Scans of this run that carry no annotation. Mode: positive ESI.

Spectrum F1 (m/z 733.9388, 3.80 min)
big peaks	133.085,733.932
mid-size peaks	89.060,144.079,177.111,188.099,243.148,265.172,722.947,723.436,725.422,725.932,731.457,731.968

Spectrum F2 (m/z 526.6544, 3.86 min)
big peaks	89.060,133.086,177.112
mid-size peaks	124.082,144.076,146.094,166.092,188.104,199.127,210.116,221.137,232.131,243.152,265.166

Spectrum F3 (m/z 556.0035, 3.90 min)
big peaks	89.060,133.086,177.112,215.129,221.140
mid-size peaks	87.045,144.077,146.094,166.088,188.104,199.125,210.117,276.153,523.317

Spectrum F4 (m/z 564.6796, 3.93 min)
big peaks	89.060,133.086,177.112,221.138
mid-size peaks	80.054,102.069,124.081,146.094,155.099,168.108,199.128,210.117,265.165
small peaks	144.078

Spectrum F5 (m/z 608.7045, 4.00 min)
big peaks	89.059,133.086,177.112
mid-size peaks	102.067,124.080,146.093,155.095,180.100,188.106,199.125,221.139,243.150,265.159,303.168

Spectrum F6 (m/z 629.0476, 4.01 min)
big peaks	89.058,133.086,177.112
mid-size peaks	102.066,124.078,134.088,144.078,175.095,210.113,215.129,221.139,287.169,627.374
small peaks	243.159

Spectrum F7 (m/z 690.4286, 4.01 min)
big peaks	215.128,690.432
mid-size peaks	89.062,133.085,177.111,216.130,259.158,303.180,673.407
small peaks	197.118,221.136,391.239,655.389,674.398

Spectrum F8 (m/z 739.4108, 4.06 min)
big peaks	739.401
small peaks	89.063,177.113,205.105,215.129,216.133,240.113,379.876,551.304,649.623,736.337,737.249,737.343,737.446

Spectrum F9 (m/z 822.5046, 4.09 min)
big peaks	215.126,822.510
mid-size peaks	133.088,197.117,216.136,241.157,303.191,347.204,501.228,705.451,723.431,723.471,811.404,820.373

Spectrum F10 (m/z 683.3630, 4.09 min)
big peaks	266.100,391.187
mid-size peaks	124.079,133.088,176.109,177.111,178.085,194.115,204.101,220.097,222.113,243.151,303.169,585.253

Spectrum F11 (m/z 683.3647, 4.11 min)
big peaks	266.101,303.171
mid-size peaks	178.088,194.114,204.100,222.115,293.183,319.202,320.201,329.197,391.185,392.189,470.262,683.361

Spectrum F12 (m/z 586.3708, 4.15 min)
big peaks	89.060,133.085,177.113,199.131
mid-size peaks	87.046,102.070,144.074,146.090,155.099,168.110,190.121,210.114,221.139,586.370

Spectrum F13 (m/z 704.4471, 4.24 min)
big peaks	229.146,704.440
mid-size peaks	89.058,133.092,139.110,198.191,273.175,375.211,470.280,568.813,653.296,669.411,687.409,701.297

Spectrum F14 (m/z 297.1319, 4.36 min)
big peaks	295.151,297.128
mid-size peaks	83.084,133.100,153.118,177.097,235.143
small peaks	100.988,132.031,174.077,179.972,224.139,237.074,237.128

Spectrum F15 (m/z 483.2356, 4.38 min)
big peaks	483.232
small peaks	87.047,117.091,123.071,131.082,173.116,179.096,199.131,225.136,297.834,383.746,426.233,440.020,446.008

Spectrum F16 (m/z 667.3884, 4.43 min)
big peaks	667.387
small peaks	120.082,145.116,166.084,174.904,190.121,222.112,283.201,427.234,497.718,512.794,614.345,622.029,636.702

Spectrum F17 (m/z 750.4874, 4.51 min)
big peaks	143.105,750.479
mid-size peaks	87.046,133.089,144.113,177.112,303.168,388.204,589.362,651.387,695.284,748.236,748.367,748.417

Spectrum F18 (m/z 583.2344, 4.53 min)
big peaks	583.233
mid-size peaks	89.060,143.087,177.118,201.125,323.850,463.195,581.387
small peaks	192.861,243.143,263.105,276.146,287.147,444.208

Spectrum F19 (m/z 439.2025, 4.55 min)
big peaks	379.169,379.212
mid-size peaks	89.058,139.071,144.087,177.111,195.135,259.135,319.144,376.216,380.167,423.258,436.737,437.200

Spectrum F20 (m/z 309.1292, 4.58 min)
big peaks	309.130
mid-size peaks	183.089,189.087,249.110
small peaks	168.112,169.032,171.141,175.134,184.867,189.111,193.092,214.169,277.206,293.212

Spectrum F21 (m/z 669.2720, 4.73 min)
big peaks	669.274
mid-size peaks	133.084,143.082,169.099,170.111,177.115,528.152,549.237,549.336,609.251
small peaks	145.100,227.147,592.678,610.259

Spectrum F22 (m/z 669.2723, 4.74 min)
big peaks	669.273
mid-size peaks	133.083
small peaks	143.085,177.112,183.138,188.102,401.269,549.155,549.234,570.320,571.877,593.305,609.254,667.379

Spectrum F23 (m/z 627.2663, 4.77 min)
big peaks	624.031,627.261
mid-size peaks	133.090,225.181,480.000,625.255
small peaks	177.110,320.186,447.196,457.004,542.006,561.032,625.022,625.350

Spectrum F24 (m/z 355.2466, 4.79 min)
big peaks	355.245
mid-size peaks	337.196,353.238
small peaks	77.007,95.089,115.077,115.112,117.071,145.023,177.091,187.061,238.114,309.142,313.041

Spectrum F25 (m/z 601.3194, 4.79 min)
big peaks	601.316
mid-size peaks	135.116,599.273,599.335
small peaks	128.068,155.098,174.115,188.130,227.142,277.698,363.183,388.262,543.258,599.211

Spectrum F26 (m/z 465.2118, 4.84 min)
big peaks	465.214
mid-size peaks	119.087,131.083,143.085,265.185,345.167,405.189,407.215
small peaks	109.101,212.029,241.076,287.159,399.141,427.213

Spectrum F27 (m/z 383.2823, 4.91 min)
big peaks	171.138
mid-size peaks	172.142,365.254
small peaks	321.165,381.192

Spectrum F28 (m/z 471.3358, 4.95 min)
big peaks	171.138
mid-size peaks	172.142,453.306
small peaks	89.060,133.086,454.310,469.205,471.336

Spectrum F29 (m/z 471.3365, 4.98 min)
big peaks	171.138
mid-size peaks	172.141,453.305
small peaks	89.061,133.086,177.115,454.308,471.335

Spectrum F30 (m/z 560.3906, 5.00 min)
big peaks	171.138
mid-size peaks	172.142,541.359,558.385
small peaks	89.059,133.086,177.112,542.362,560.391

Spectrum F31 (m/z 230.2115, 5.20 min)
big peaks	202.216,230.214
mid-size peaks	90.031,165.987,184.209,212.202
small peaks	135.081,158.075,183.051,187.958,193.126

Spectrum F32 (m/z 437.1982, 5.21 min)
big peaks	303.130,430.128,430.165,431.161
mid-size peaks	120.087,181.038,237.184,255.046,257.158,300.019,357.155,370.091,378.143,412.123

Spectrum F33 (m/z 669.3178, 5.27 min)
big peaks	357.148
mid-size peaks	358.146,489.342,571.354,669.310
small peaks	133.088,155.103,181.106,210.125,353.171,359.148,375.157,401.248,661.360

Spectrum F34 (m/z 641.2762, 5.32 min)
big peaks	639.299,641.280
mid-size peaks	199.148,581.259
small peaks	129.067,157.103,259.171,317.210,331.191,459.244,461.215,521.232,579.279,639.239

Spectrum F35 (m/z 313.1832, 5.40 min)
big peaks	91.056,313.185
mid-size peaks	105.071,170.135,177.020,186.029,199.041,275.204,289.153
small peaks	85.101,97.099,159.113,165.082,296.169

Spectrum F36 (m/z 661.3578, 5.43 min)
big peaks	335.165,349.183
mid-size peaks	117.089,133.084,134.085,177.112,199.170,271.167,301.221,336.167,350.184,353.172,367.192,659.381

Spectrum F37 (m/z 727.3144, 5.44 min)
big peaks	725.334,727.320
mid-size peaks	129.074,133.084,177.116,225.169,285.180,415.282,607.273,665.326,667.288,668.298,723.428,724.324

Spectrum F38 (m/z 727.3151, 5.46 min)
big peaks	727.315
mid-size peaks	225.163,667.297,725.335
small peaks	133.083,269.212,285.184,413.265,415.279,427.207,607.275,665.320,668.295,724.317

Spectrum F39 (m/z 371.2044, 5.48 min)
big peaks	371.207
small peaks	125.093,148.020,149.136,177.176,231.094,247.181,277.005,314.172,328.219,346.200,347.213,369.246,369.300

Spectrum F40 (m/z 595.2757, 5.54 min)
big peaks	595.276
mid-size peaks	145.103,535.254,592.371
small peaks	109.102,159.117,161.085,356.195,415.216,475.236,523.319,537.307,593.036,593.425

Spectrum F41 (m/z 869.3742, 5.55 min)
big peaks	869.383
mid-size peaks	749.327,809.367
small peaks	201.090,219.118,249.168,250.164,307.208,571.281,629.293,750.341,810.364,866.555,866.971

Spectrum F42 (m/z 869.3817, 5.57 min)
big peaks	869.385
mid-size peaks	129.072,133.085,177.117,307.207,324.206,629.304,662.403,749.340,809.349,810.344,834.478,838.475,867.558

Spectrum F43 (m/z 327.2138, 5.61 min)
big peaks	327.213
small peaks	85.104,86.097,91.053,109.969,119.002,139.038,159.010,175.152,185.027,189.072,310.161,311.187,322.186

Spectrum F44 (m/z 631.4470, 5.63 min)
big peaks	199.169
mid-size peaks	200.173,613.416,631.446
small peaks	89.060,133.086,177.111,614.418

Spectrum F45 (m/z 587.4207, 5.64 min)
big peaks	199.169
mid-size peaks	200.173,569.390,587.420
small peaks	89.060,133.086,177.112,570.392

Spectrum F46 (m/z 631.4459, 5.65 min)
big peaks	199.169
mid-size peaks	200.173,613.417,631.446
small peaks	89.060,133.086,177.112,614.420

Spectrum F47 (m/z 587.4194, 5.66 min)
big peaks	199.169
mid-size peaks	200.173,569.390,587.421
small peaks	89.059,133.086,177.112,570.393

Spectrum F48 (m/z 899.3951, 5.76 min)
big peaks	897.411,899.397
mid-size peaks	599.278,837.400,839.380
small peaks	171.117,183.119,337.213,477.266,623.472,719.318,840.374,875.026,896.418

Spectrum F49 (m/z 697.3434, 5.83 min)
big peaks	371.160
mid-size peaks	89.058,133.085,210.119,241.161,372.163,505.351,518.302,622.394,637.320,694.356,695.340,695.425,697.351

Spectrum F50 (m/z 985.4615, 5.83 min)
big peaks	983.447
mid-size peaks	181.102,183.115,237.160,363.228,483.276,484.271,863.409,923.417,924.442,925.399,926.420,981.439,982.481

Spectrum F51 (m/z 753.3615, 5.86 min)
big peaks	753.367
mid-size peaks	133.087,171.139,253.192,453.261,513.278,635.300,693.347,695.327,696.333,751.404
small peaks	215.126,313.214,633.329

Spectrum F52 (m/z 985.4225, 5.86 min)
big peaks	983.449,985.434
mid-size peaks	364.238,803.383,923.424,925.407
small peaks	117.071,155.084,185.130,363.232,743.367,805.368,865.384,924.431

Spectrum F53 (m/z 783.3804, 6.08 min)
big peaks	781.400,783.379
mid-size peaks	483.267,543.291,603.312,721.380,723.357,781.492
small peaks	133.087,481.297,542.321,661.357,663.328,779.395

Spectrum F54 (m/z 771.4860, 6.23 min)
big peaks	227.201
mid-size peaks	89.060,133.086,228.204
small peaks	87.044,177.113,221.139,247.207,291.232,359.280,768.985,769.483

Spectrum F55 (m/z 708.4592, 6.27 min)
big peaks	708.459
small peaks	89.060,133.086,177.112,221.139,507.278,705.425,705.924

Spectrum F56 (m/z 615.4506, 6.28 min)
big peaks	227.201
mid-size peaks	228.204,597.422,615.451
small peaks	89.060,133.086,177.112,221.138,598.425

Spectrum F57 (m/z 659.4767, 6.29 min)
big peaks	227.201
mid-size peaks	228.204,659.478
small peaks	89.060,133.086,177.112,641.448,642.451

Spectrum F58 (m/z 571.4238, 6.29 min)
big peaks	227.201
mid-size peaks	228.204,553.395
small peaks	89.060,133.086,177.112,554.397,571.424

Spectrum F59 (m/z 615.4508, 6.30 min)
big peaks	227.201
mid-size peaks	228.204,597.421,615.451
small peaks	89.060,133.086,177.111,229.207,598.423

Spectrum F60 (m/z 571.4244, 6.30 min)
big peaks	227.201
mid-size peaks	228.204,553.394
small peaks	89.060,133.086,177.112,554.397,571.424

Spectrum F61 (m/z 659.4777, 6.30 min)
big peaks	227.201
mid-size peaks	228.204,641.447,659.477
small peaks	89.060,133.086,177.112,642.449

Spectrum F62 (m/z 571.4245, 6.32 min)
big peaks	227.201
mid-size peaks	228.204,553.396
small peaks	89.060,133.086,177.112,554.398,571.424

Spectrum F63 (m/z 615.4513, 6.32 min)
big peaks	227.201
mid-size peaks	228.204,597.421,615.451
small peaks	89.060,133.086,177.112,598.424

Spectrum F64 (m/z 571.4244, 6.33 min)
big peaks	227.201
mid-size peaks	228.204,553.395,571.425
small peaks	89.060,133.085,177.112,554.398

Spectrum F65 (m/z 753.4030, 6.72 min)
big peaks	753.406
mid-size peaks	513.314,573.348,633.363,693.380,749.466,750.469,751.425,751.484
small peaks	133.084,325.271,453.296,635.372,694.379

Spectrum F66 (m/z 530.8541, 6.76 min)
big peaks	255.232
mid-size peaks	89.059,133.085,177.112,256.235,529.303
small peaks	121.103,299.264,413.286,457.270,520.361,522.341,528.365,530.858

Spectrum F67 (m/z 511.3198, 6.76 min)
big peaks	255.232,511.320
mid-size peaks	89.060,133.085,177.113,227.200,256.234
small peaks	211.204,221.139,315.219,395.229,501.840,509.296,509.333

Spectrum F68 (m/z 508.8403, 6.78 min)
big peaks	227.200,255.232
mid-size peaks	89.060,133.085,256.233
small peaks	146.093,177.114,211.205,221.134,228.209,500.327,500.828,507.294,508.836

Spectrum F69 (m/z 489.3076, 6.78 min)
big peaks	255.232,489.306
mid-size peaks	89.060,256.237,487.361
small peaks	133.087,155.102,177.117,188.114,227.200,233.227,373.712,413.298,478.315

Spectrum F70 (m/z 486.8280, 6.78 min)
big peaks	255.232
mid-size peaks	89.061,133.086,256.237,485.269,485.298
small peaks	85.101,95.085,166.097,211.203,315.217,478.312,484.325,486.821

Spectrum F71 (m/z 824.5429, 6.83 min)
big peaks	824.543
small peaks	255.232,256.235,595.334,820.597,821.587

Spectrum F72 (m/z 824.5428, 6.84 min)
big peaks	824.543
small peaks	255.230,256.236,595.328,820.590

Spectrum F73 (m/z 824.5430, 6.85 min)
big peaks	824.544
small peaks	255.233,256.237,595.331,820.593,821.584

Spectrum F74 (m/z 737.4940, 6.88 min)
big peaks	735.487
mid-size peaks	737.493

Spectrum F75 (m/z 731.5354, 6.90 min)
big peaks	255.232
mid-size peaks	256.235,731.535
small peaks	89.060,133.086,177.112,713.505,714.507

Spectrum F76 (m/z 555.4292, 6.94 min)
big peaks	255.232
mid-size peaks	256.235,537.399
small peaks	89.059,133.085,257.237,538.403,555.429

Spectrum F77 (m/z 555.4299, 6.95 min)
big peaks	255.232
mid-size peaks	256.235,537.400
small peaks	89.059,133.086,257.238,538.405,555.430

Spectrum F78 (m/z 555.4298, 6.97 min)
big peaks	255.232
mid-size peaks	256.235,537.399
small peaks	89.060,133.086,257.237,538.403,555.430

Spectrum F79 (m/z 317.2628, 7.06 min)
big peaks	255.232
mid-size peaks	95.085,256.233
small peaks	109.102,111.116,121.099,150.078,162.904,181.197,192.059,211.208,220.872,227.155,277.316

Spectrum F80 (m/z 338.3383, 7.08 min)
big peaks	91.056,123.116,142.123,151.146,321.218,338.342
mid-size peaks	107.086,114.090,121.106,145.065,185.178,207.144,277.268,303.226

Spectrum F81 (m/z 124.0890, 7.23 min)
big peaks	124.087
mid-size peaks	116.972
small peaks	79.054,81.070

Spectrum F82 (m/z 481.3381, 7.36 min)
big peaks	283.263
mid-size peaks	89.060,133.085,177.110,284.266,479.337
small peaks	85.102,87.041,155.101,221.138,239.235,283.175,284.192,443.356

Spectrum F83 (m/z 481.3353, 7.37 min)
big peaks	283.262
mid-size peaks	89.060,133.085,177.112,284.268,479.335
small peaks	134.089,135.090,155.099,178.114,221.140,265.160,283.174,479.395

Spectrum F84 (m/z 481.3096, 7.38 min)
big peaks	283.263,481.308
mid-size peaks	89.060,133.086,177.110,284.266
small peaks	87.044,109.102,175.093,199.125,221.137,239.235,479.332

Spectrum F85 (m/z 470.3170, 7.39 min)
big peaks	283.264
mid-size peaks	284.267
small peaks	85.100,89.060,95.086,155.099,166.095,177.112,221.228,239.202,239.237,240.242,285.273,470.312

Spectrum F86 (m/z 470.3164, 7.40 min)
big peaks	283.262
mid-size peaks	89.059,284.264
small peaks	109.101,133.081,137.136,151.159,163.152,166.092,188.109,221.135,285.258,385.215,470.316

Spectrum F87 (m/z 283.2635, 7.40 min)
big peaks	283.265
mid-size peaks	111.119,246.233
small peaks	98.102,125.133,149.134,163.145,175.147,180.150,242.276,243.290,245.228,247.238,259.894

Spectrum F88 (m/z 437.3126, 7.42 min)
big peaks	283.263
mid-size peaks	89.060,98.985,133.085,177.111,284.268
small peaks	87.047,95.087,126.170,221.147,239.238,285.264,377.269,435.307

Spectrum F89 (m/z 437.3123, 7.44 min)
big peaks	283.265
mid-size peaks	89.060,98.985,133.086,177.111,284.265,434.772
small peaks	87.042,116.992,124.072,221.144,240.242,435.308,435.694

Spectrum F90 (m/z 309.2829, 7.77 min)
big peaks	309.279
mid-size peaks	97.101,109.071
small peaks	79.055,109.103,141.082,149.132,155.137,196.117,211.863,251.047,293.297

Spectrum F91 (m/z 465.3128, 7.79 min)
big peaks	84.091,89.061,133.090,166.097,175.150,213.094,225.943,239.142,327.227,348.006,349.314,399.357,405.284,463.416

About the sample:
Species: Homo sapiens
Instrument: maXis
Study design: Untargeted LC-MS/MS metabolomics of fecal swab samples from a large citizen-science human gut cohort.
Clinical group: unhealthy (not otherwise specified)
Material: feces
Extract: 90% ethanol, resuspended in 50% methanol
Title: AmericanGut3K dataset
Tags: Fecal
